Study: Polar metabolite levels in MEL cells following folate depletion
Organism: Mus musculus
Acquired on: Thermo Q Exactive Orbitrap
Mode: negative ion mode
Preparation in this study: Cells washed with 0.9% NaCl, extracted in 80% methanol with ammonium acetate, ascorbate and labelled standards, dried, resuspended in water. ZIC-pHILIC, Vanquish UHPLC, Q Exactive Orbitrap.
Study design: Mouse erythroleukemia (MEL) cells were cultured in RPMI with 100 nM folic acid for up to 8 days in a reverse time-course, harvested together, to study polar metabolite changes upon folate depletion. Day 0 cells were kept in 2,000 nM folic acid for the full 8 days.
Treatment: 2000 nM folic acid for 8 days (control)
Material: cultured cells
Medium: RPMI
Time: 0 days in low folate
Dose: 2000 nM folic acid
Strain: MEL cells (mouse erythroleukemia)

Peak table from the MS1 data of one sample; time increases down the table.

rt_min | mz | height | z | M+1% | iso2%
10.58 | 425.004 | 6.9e4 | - | - | -
10.58 | 243.024 | 6.9e4 | - | - | -
10.58 | 212.835 | 6.2e4 | - | - | -
10.58 | 249.027 | 5.6e4 | - | - | -
10.58 | 361.040 | 5.5e4 | - | - | -
10.58 | 389.986 | 5.5e4 | - | - | -
10.58 | 327.035 | 5.4e4 | - | - | -
10.58 | 219.035 | 5.3e4 | - | - | -
10.58 | 228.028 | 4.3e4 | - | - | -
10.58 | 86.033 | 4.0e4 | - | - | -
10.58 | 339.059 | 3.8e4 | - | - | -
10.58 | 138.942 | 3.5e4 | - | - | -
10.62 | 407.099 | 2.6e5 | - | - | -
10.62 | 390.983 | 1.8e5 | - | - | -
10.62 | 140.012 | 1.6e5 | - | - | -
10.62 | 191.011 | 1.5e5 | - | - | -
10.62 | 343.030 | 1.1e5 | - | - | -
10.62 | 158.083 | 9.8e4 | - | - | -
10.62 | 233.079 | 9.3e4 | - | - | -
10.62 | 96.985 | 8.6e4 | - | - | -
10.62 | 211.035 | 7.4e4 | - | - | -
10.62 | 120.973 | 6.3e4 | - | - | -
10.62 | 335.027 | 5.9e4 | - | - | -
10.62 | 341.074 | 4.7e4 | - | - | -
10.62 | 197.959 | 3.4e4 | - | - | -
10.66 | 175.018 | 1.8e5 | - | - | -
10.66 | 337.043 | 1.8e5 | - | - | -
10.66 | 171.067 | 7.9e4 | - | - | -
10.66 | 504.010 | 7.9e4 | - | - | -
10.66 | 88.012 | 7.7e4 | - | - | -
10.66 | 184.048 | 7.1e4 | - | - | -
10.66 | 188.021 | 6.7e4 | - | - | -
10.66 | 94.984 | 5.6e4 | - | - | -
10.66 | 137.025 | 5.1e4 | - | - | -
10.66 | 398.059 | 5.0e4 | - | - | -
10.66 | 403.064 | 4.9e4 | - | - | -
10.66 | 258.922 | 4.9e4 | - | - | -
10.66 | 189.005 | 4.9e4 | - | - | -
10.66 | 187.098 | 4.3e4 | - | - | -
10.66 | 139.027 | 4.1e4 | - | - | -
10.66 | 199.098 | 4.0e4 | - | - | -
10.70 | 103.004 | 5.2e5 | - | - | -
10.70 | 116.960 | 2.3e5 | - | - | -
10.70 | 232.925 | 1.5e5 | - | - | -
10.70 | 198.955 | 1.5e5 | - | - | -
10.70 | 103.999 | 1.4e5 | - | - | -
10.70 | 372.972 | 1.4e5 | - | - | -
10.70 | 380.048 | 1.3e5 | - | - | -
10.70 | 201.052 | 1.3e5 | - | - | -
10.70 | 312.061 | 1.3e5 | - | - | -
10.70 | 336.063 | 1.1e5 | - | - | -
10.70 | 294.180 | 1.0e5 | - | - | -
10.70 | 353.038 | 5.8e4 | - | - | -
10.70 | 168.955 | 5.0e4 | - | - | -
10.70 | 123.057 | 4.7e4 | - | - | -
10.70 | 117.056 | 4.2e4 | - | - | -
10.70 | 87.045 | 4.1e4 | - | - | -
10.70 | 139.052 | 3.4e4 | - | - | -
10.74 | 480.984 | 5.3e5 | 1 | 9 | -
10.74 | 427.055 | 3.3e5 | - | - | -
10.74 | 166.055 | 3.2e5 | - | - | -
10.74 | 219.063 | 2.2e5 | - | - | -
10.74 | 502.952 | 1.9e5 | 1 | 17 | 13
10.74 | 451.051 | 1.9e5 | - | - | -
10.74 | 250.973 | 1.8e5 | - | - | -
10.74 | 384.083 | 1.5e5 | - | - | -
10.74 | 194.997 | 8.9e4 | - | - | -
10.74 | 322.045 | 8.4e4 | - | - | -
10.74 | 469.061 | 7.1e4 | - | - | -
10.74 | 309.081 | 5.8e4 | - | - | -
10.74 | 214.833 | 5.5e4 | - | - | -
10.74 | 265.021 | 5.2e4 | - | - | -
10.74 | 173.958 | 5.1e4 | - | - | -
10.74 | 107.934 | 5.1e4 | - | - | -
10.74 | 174.955 | 4.5e4 | - | - | -
10.74 | 220.984 | 3.6e4 | - | - | -
10.74 | 505.014 | 2.6e4 | - | - | -
10.78 | 407.029 | 5.5e5 | 1 | 13 | -
10.78 | 425.039 | 3.9e5 | - | - | -
10.78 | 435.056 | 1.9e5 | - | - | -
10.78 | 125.900 | 1.8e5 | - | - | -
10.78 | 406.033 | 1.3e5 | - | - | -
10.78 | 423.024 | 1.2e5 | - | - | -
10.78 | 190.973 | 1.0e5 | - | - | -
10.78 | 424.043 | 9.6e4 | - | - | -
10.78 | 426.058 | 7.6e4 | - | - | -
10.78 | 294.985 | 7.3e4 | - | - | -
10.78 | 266.089 | 6.4e4 | - | - | -
10.78 | 168.082 | 5.9e4 | - | - | -
10.78 | 518.930 | 2.6e4 | - | - | -
10.80 | 519.054 | 6.1e4 | - | - | -
10.82 | 357.001 | 4.7e5 | - | - | -
10.82 | 361.019 | 4.2e5 | - | - | -
10.82 | 95.980 | 3.7e5 | - | - | -
10.82 | 288.997 | 3.6e5 | - | - | -
10.82 | 174.947 | 3.2e5 | - | - | -
10.82 | 133.007 | 2.5e5 | - | - | -
10.82 | 216.929 | 2.0e5 | - | - | -
10.82 | 118.952 | 2.0e5 | - | - | -
10.82 | 307.008 | 1.7e5 | - | - | -
10.82 | 345.024 | 1.7e5 | - | - | -
10.82 | 386.018 | 1.6e5 | - | - | -
10.82 | 379.030 | 1.3e5 | - | - | -
10.82 | 273.002 | 1.3e5 | - | - | -
10.82 | 382.552 | 1.3e5 | - | - | -
10.82 | 378.983 | 1.0e5 | - | - | -
10.82 | 136.962 | 7.8e4 | - | - | -
10.82 | 246.074 | 7.4e4 | - | - | -
10.82 | 254.914 | 7.2e4 | - | - | -
10.82 | 177.005 | 6.9e4 | - | - | -
10.82 | 206.031 | 6.7e4 | - | - | -
10.82 | 136.965 | 5.9e4 | - | - | -
10.82 | 580.261 | 5.8e4 | - | - | -
10.82 | 442.089 | 5.4e4 | - | - | -
10.82 | 245.972 | 4.3e4 | - | - | -
10.82 | 223.799 | 4.1e4 | - | - | -
10.82 | 406.045 | 4.0e4 | - | - | -
10.82 | 503.059 | 3.4e4 | - | - | -
10.85 | 332.032 | 4.5e5 | - | - | -
10.85 | 176.936 | 3.7e5 | - | - | -
10.85 | 132.963 | 2.4e5 | - | - | -
10.85 | 133.006 | 1.9e5 | - | - | -
10.85 | 403.557 | 1.8e5 | 2 | 40 | -
10.85 | 401.017 | 1.5e5 | - | - | -
10.85 | 221.061 | 1.2e5 | - | - | -
10.85 | 98.974 | 1.0e5 | - | - | -
10.85 | 325.042 | 9.4e4 | - | - | -
10.85 | 355.043 | 6.6e4 | - | - | -
10.85 | 629.139 | 6.2e4 | - | - | -
10.89 | 133.024 | 3.1e5 | - | - | -
10.89 | 348.027 | 3.1e5 | - | - | -
10.89 | 350.043 | 2.7e5 | - | - | -
10.89 | 154.997 | 2.4e5 | - | - | -
10.89 | 254.698 | 2.1e5 | - | - | -
10.89 | 303.013 | 1.7e5 | - | - | -
10.89 | 252.974 | 1.6e5 | - | - | -
10.89 | 230.992 | 1.5e5 | - | - | -
10.89 | 377.014 | 1.2e5 | - | - | -
10.89 | 159.011 | 1.0e5 | - | - | -
10.89 | 124.041 | 9.2e4 | - | - | -
10.89 | 852.116 | 8.1e4 | - | - | -
10.89 | 238.978 | 8.1e4 | - | - | -
10.89 | 338.990 | 8.0e4 | - | - | -
10.89 | 266.968 | 7.7e4 | - | - | -
10.89 | 180.952 | 7.7e4 | - | - | -
10.93 | 386.971 | 4.0e5 | - | - | -
10.93 | 387.012 | 3.0e5 | - | - | -
10.93 | 125.901 | 1.5e5 | - | - | -
10.93 | 401.031 | 1.2e5 | - | - | -
10.93 | 119.017 | 1.1e5 | - | - | -
10.93 | 137.028 | 8.9e4 | - | - | -
10.93 | 91.022 | 7.8e4 | - | - | -
10.93 | 112.041 | 7.5e4 | - | - | -
10.93 | 348.039 | 7.4e4 | - | - | -
10.97 | 152.928 | 4.4e5 | - | - | -
10.97 | 133.021 | 4.1e5 | - | - | -
10.97 | 321.065 | 4.0e5 | - | - | -
10.97 | 132.964 | 3.8e5 | - | - | -
10.97 | 188.972 | 3.5e5 | - | - | -
10.97 | 133.055 | 3.5e5 | - | - | -
10.97 | 161.046 | 2.7e5 | - | - | -
10.97 | 252.993 | 1.9e5 | - | - | -
10.97 | 314.966 | 1.8e5 | - | - | -
10.97 | 235.014 | 1.7e5 | - | - | -
10.97 | 445.055 | 1.4e5 | - | - | -
10.97 | 766.024 | 1.2e5 | - | - | -
10.97 | 347.061 | 1.1e5 | - | - | -
10.97 | 158.922 | 9.3e4 | - | - | -
10.97 | 201.039 | 6.1e4 | - | - | -
10.99 | 505.939 | 1.2e5 | - | - | -
10.99 | 505.610 | 7.8e4 | - | - | -
10.99 | 512.980 | 2.5e4 | - | - | -
11.01 | 625.937 | 4.6e5 | 1 | 24 | -
11.01 | 545.969 | 3.3e5 | 1 | 20 | -
11.01 | 641.916 | 3.3e5 | - | - | -
11.01 | 158.926 | 3.2e5 | - | - | -
11.01 | 603.967 | 2.7e5 | - | - | -
11.01 | 528.462 | 2.6e5 | - | - | -
11.01 | 156.944 | 2.5e5 | - | - | -
11.01 | 392.905 | 2.2e5 | - | - | -
11.01 | 235.992 | 2.2e5 | - | - | -
11.01 | 463.971 | 1.9e5 | - | - | -
11.01 | 126.500 | 1.8e5 | - | - | -
11.01 | 781.465 | 1.7e5 | 1 | 46 | -
11.01 | 587.982 | 1.3e5 | - | - | -
11.01 | 312.465 | 1.2e5 | - | - | -
11.01 | 543.436 | 1.1e5 | - | - | -
11.01 | 279.454 | 1.1e5 | - | - | -
11.01 | 423.056 | 9.0e4 | - | - | -
11.01 | 584.941 | 9.0e4 | - | - | -
11.01 | 501.218 | 8.9e4 | - | - | -
11.01 | 199.002 | 8.5e4 | - | - | -
11.01 | 547.928 | 8.5e4 | - | - | -
11.01 | 506.378 | 7.3e4 | - | - | -
11.01 | 273.461 | 6.2e4 | - | - | -
11.01 | 505.677 | 5.6e4 | - | - | -
11.03 | 506.300 | 5.4e4 | - | - | -
11.04 | 525.465 | 5.3e5 | 2 | 47 | -
11.04 | 532.450 | 4.1e5 | - | - | -
11.04 | 271.967 | 3.6e5 | 2 | 34 | -
11.04 | 778.466 | 2.8e5 | - | - | -
11.04 | 565.962 | 2.8e5 | - | - | -
11.04 | 789.453 | 2.0e5 | 1 | 30 | -
11.04 | 770.478 | 2.0e5 | 2 | 84 | -
11.04 | 565.920 | 1.8e5 | - | - | -
11.04 | 408.883 | 1.6e5 | - | - | -
11.04 | 264.977 | 1.5e5 | - | - | -
11.04 | 484.980 | 1.3e5 | - | - | -
11.04 | 583.918 | 1.3e5 | - | - | -
11.04 | 311.470 | 1.3e5 | - | - | -
11.04 | 505.684 | 9.9e4 | - | - | -
11.04 | 933.023 | 9.3e4 | - | - | -
11.04 | 74.994 | 7.7e4 | - | - | -
11.04 | 164.940 | 6.7e4 | - | - | -
11.04 | 301.475 | 6.3e4 | - | - | -
11.04 | 291.455 | 6.0e4 | - | - | -
11.04 | 154.088 | 5.9e4 | - | - | -
11.08 | 573.952 | 2.1e5 | - | - | -
11.08 | 290.968 | 1.8e5 | - | - | -
11.08 | 311.170 | 1.8e5 | - | - | -
11.08 | 549.940 | 1.6e5 | - | - | -
11.08 | 78.958 | 1.5e5 | - | - | -
11.08 | 125.900 | 1.5e5 | - | - | -
11.08 | 465.066 | 1.2e5 | - | - | -
11.08 | 583.968 | 1.1e5 | - | - | -
11.08 | 513.975 | 1.1e5 | - | - | -
11.08 | 274.141 | 1.1e5 | - | - | -
11.08 | 792.051 | 8.1e4 | - | - | -
11.08 | 797.440 | 8.0e4 | - | - | -
11.08 | 609.966 | 6.8e4 | - | - | -
11.08 | 509.997 | 6.3e4 | - | - | -
11.08 | 518.975 | 6.2e4 | - | - | -
11.08 | 163.062 | 6.0e4 | - | - | -
11.08 | 383.028 | 5.5e4 | - | - | -
11.08 | 561.912 | 4.5e4 | - | - | -
11.12 | 535.038 | 4.6e5 | - | - | -
11.12 | 203.068 | 3.5e5 | - | - | -
11.12 | 497.056 | 1.2e5 | - | - | -
11.12 | 448.006 | 8.8e4 | - | - | -
11.12 | 149.010 | 6.3e4 | - | - | -
11.12 | 417.023 | 6.0e4 | - | - | -
11.12 | 150.939 | 5.2e4 | - | - | -
11.12 | 177.005 | 4.8e4 | - | - | -
11.12 | 505.862 | 3.5e4 | - | - | -
11.16 | 217.036 | 3.1e5 | - | - | -
11.16 | 439.098 | 1.7e5 | - | - | -
11.16 | 546.504 | 1.5e5 | - | - | -
11.16 | 554.494 | 1.3e5 | - | - | -
11.16 | 135.024 | 1.2e5 | - | - | -
11.16 | 122.025 | 1.0e5 | - | - | -
11.16 | 519.192 | 6.2e4 | - | - | -
11.16 | 267.016 | 5.2e4 | - | - | -
11.16 | 669.025 | 3.9e4 | - | - | -
11.20 | 308.979 | 4.7e5 | - | - | -
11.20 | 96.978 | 2.8e5 | - | - | -
11.20 | 307.032 | 1.7e5 | - | - | -
11.20 | 390.956 | 1.1e5 | - | - | -
11.20 | 211.002 | 1.1e5 | - | - | -
11.20 | 323.030 | 9.7e4 | - | - | -
11.20 | 304.983 | 9.5e4 | - | - | -
11.20 | 233.031 | 8.8e4 | - | - | -
11.20 | 421.105 | 8.0e4 | - | - | -
11.20 | 533.207 | 7.9e4 | - | - | -
11.20 | 91.022 | 7.8e4 | - | - | -
11.20 | 339.201 | 7.5e4 | - | - | -
11.20 | 109.041 | 6.1e4 | - | - | -
11.20 | 152.036 | 5.8e4 | - | - | -
11.20 | 395.066 | 5.1e4 | - | - | -
11.20 | 424.979 | 4.2e4 | - | - | -
11.24 | 272.001 | 4.0e5 | - | - | -
11.24 | 349.023 | 3.9e5 | 1 | 11 | -
11.24 | 425.040 | 3.4e5 | - | - | -
11.24 | 415.038 | 3.1e5 | 1 | 17 | -
11.24 | 587.032 | 2.1e5 | - | - | -
11.24 | 135.036 | 1.9e5 | - | - | -
11.24 | 227.202 | 1.4e5 | - | - | -
11.24 | 152.987 | 1.2e5 | - | - | -
11.24 | 171.140 | 1.1e5 | - | - | -
11.24 | 348.027 | 9.4e4 | - | - | -
11.24 | 456.995 | 7.4e4 | - | - | -
11.24 | 328.938 | 7.3e4 | - | - | -
11.24 | 133.009 | 7.0e4 | - | - | -
11.24 | 168.082 | 6.7e4 | - | - | -
11.24 | 408.033 | 6.7e4 | - | - | -
11.24 | 346.949 | 6.5e4 | - | - | -
11.24 | 317.100 | 6.0e4 | - | - | -
11.24 | 244.962 | 5.9e4 | - | - | -
11.24 | 382.040 | 5.8e4 | - | - | -
11.24 | 271.105 | 5.3e4 | - | - | -
11.24 | 424.056 | 4.5e4 | - | - | -
11.24 | 145.062 | 4.3e4 | - | - | -
11.24 | 135.045 | 4.0e4 | - | - | -
11.24 | 117.056 | 3.9e4 | - | - | -
11.24 | 87.045 | 3.9e4 | - | - | -
11.24 | 175.015 | 3.4e4 | - | - | -
11.27 | 309.507 | 4.3e5 | 2 | 19 | -
11.27 | 406.033 | 1.4e5 | - | - | -
11.27 | 172.002 | 1.2e5 | - | - | -
11.27 | 199.171 | 9.4e4 | - | - | -
11.27 | 389.018 | 9.4e4 | - | - | -
11.27 | 157.012 | 8.3e4 | - | - | -
11.27 | 381.033 | 7.6e4 | - | - | -
11.27 | 247.047 | 5.2e4 | - | - | -
11.27 | 384.052 | 3.5e4 | - | - | -
11.31 | 407.029 | 5.2e5 | - | - | -
11.31 | 390.038 | 3.0e5 | - | - | -
11.31 | 228.997 | 2.3e5 | - | - | -
11.31 | 388.967 | 2.1e5 | - | - | -
11.31 | 125.900 | 1.6e5 | - | - | -
11.31 | 135.035 | 1.5e5 | - | - | -
11.31 | 362.052 | 1.3e5 | - | - | -
11.31 | 135.083 | 6.9e4 | - | - | -
11.31 | 134.988 | 6.4e4 | - | - | -
11.31 | 129.039 | 5.4e4 | - | - | -
11.31 | 140.036 | 4.7e4 | - | - | -
11.31 | 214.833 | 4.6e4 | - | - | -
11.31 | 527.067 | 3.8e4 | - | - | -
11.35 | 310.989 | 4.0e5 | - | - | -
11.35 | 303.084 | 2.4e5 | - | - | -
11.35 | 239.004 | 8.1e4 | - | - | -
11.35 | 332.064 | 7.2e4 | - | - | -
11.35 | 160.950 | 5.7e4 | - | - | -
11.35 | 176.021 | 5.5e4 | - | - | -
11.35 | 323.077 | 4.9e4 | - | - | -
11.35 | 536.070 | 4.5e4 | - | - | -
11.35 | 211.098 | 3.7e4 | - | - | -
11.35 | 126.020 | 3.6e4 | - | - | -
11.35 | 233.155 | 3.2e4 | - | - | -
11.35 | 404.029 | 3.1e4 | - | - | -
11.39 | 467.046 | 2.3e5 | - | - | -
11.39 | 309.993 | 1.3e5 | - | - | -
11.39 | 175.035 | 1.1e5 | - | - | -
11.39 | 380.016 | 9.6e4 | - | - | -
11.39 | 387.971 | 5.5e4 | - | - | -
11.39 | 281.005 | 5.3e4 | - | - | -
11.39 | 154.088 | 3.9e4 | - | - | -
11.39 | 130.015 | 3.6e4 | - | - | -
11.39 | 380.049 | 3.3e4 | - | - | -
11.43 | 349.056 | 4.4e5 | 1 | 10 | -
11.43 | 199.002 | 1.7e5 | - | - | -
11.43 | 357.001 | 1.5e5 | - | - | -
11.43 | 328.993 | 1.4e5 | - | - | -
11.43 | 519.054 | 1.4e5 | - | - | -
11.43 | 435.056 | 1.3e5 | - | - | -
11.43 | 535.086 | 1.2e5 | - | - | -
11.43 | 394.013 | 9.4e4 | - | - | -
11.43 | 359.004 | 8.9e4 | - | - | -
11.43 | 400.995 | 7.5e4 | - | - | -
11.43 | 302.011 | 7.2e4 | - | - | -
11.43 | 447.064 | 6.3e4 | - | - | -
11.43 | 378.983 | 5.2e4 | - | - | -
11.43 | 395.025 | 5.0e4 | - | - | -
11.43 | 144.031 | 4.9e4 | - | - | -
11.43 | 401.059 | 4.7e4 | - | - | -
11.43 | 287.101 | 4.2e4 | - | - | -
11.43 | 200.021 | 4.1e4 | - | - | -
11.47 | 373.102 | 4.5e5 | 1 | 13 | -
11.47 | 331.009 | 4.3e5 | - | - | -
11.47 | 361.019 | 4.1e5 | - | - | -
11.47 | 347.004 | 2.6e5 | - | - | -
11.47 | 232.953 | 2.4e5 | - | - | -
11.47 | 377.014 | 2.1e5 | - | - | -
11.47 | 125.900 | 1.5e5 | - | - | -
11.47 | 132.031 | 1.4e5 | - | - | -
11.47 | 206.968 | 1.4e5 | - | - | -
11.47 | 262.964 | 1.3e5 | - | - | -
11.47 | 340.970 | 1.3e5 | - | - | -
11.47 | 160.963 | 1.1e5 | - | - | -
11.47 | 445.017 | 1.1e5 | - | - | -
11.47 | 226.943 | 9.8e4 | - | - | -
11.47 | 428.086 | 9.5e4 | - | - | -
11.47 | 137.941 | 8.7e4 | - | - | -
11.47 | 370.980 | 7.9e4 | - | - | -
11.47 | 360.106 | 6.7e4 | - | - | -
11.47 | 337.001 | 6.3e4 | - | - | -
11.47 | 102.020 | 6.0e4 | - | - | -
11.47 | 365.014 | 6.0e4 | - | - | -
11.47 | 310.931 | 5.9e4 | - | - | -
11.47 | 366.938 | 5.6e4 | - | - | -
11.47 | 90.028 | 5.0e4 | - | - | -
11.47 | 393.050 | 5.0e4 | - | - | -
11.47 | 326.189 | 4.8e4 | - | - | -
11.47 | 154.015 | 4.6e4 | - | - | -
11.47 | 220.984 | 4.6e4 | - | - | -
11.47 | 175.062 | 4.3e4 | - | - | -
11.47 | 223.799 | 4.2e4 | - | - | -
11.47 | 116.007 | 4.1e4 | - | - | -
11.47 | 304.062 | 4.1e4 | - | - | -
11.47 | 166.015 | 4.0e4 | - | - | -
11.47 | 166.976 | 3.8e4 | - | - | -
11.47 | 130.999 | 3.7e4 | - | - | -
11.47 | 131.072 | 3.6e4 | - | - | -
11.47 | 164.036 | 2.9e4 | - | - | -
11.47 | 118.051 | 2.8e4 | - | - | -
11.51 | 402.013 | 5.1e5 | 1 | 9 | -
11.51 | 116.983 | 1.0e5 | - | - | -
11.51 | 288.960 | 9.7e4 | - | - | -
11.51 | 186.047 | 7.7e4 | - | - | -
11.51 | 189.005 | 6.5e4 | - | - | -
11.51 | 386.067 | 5.9e4 | - | - | -
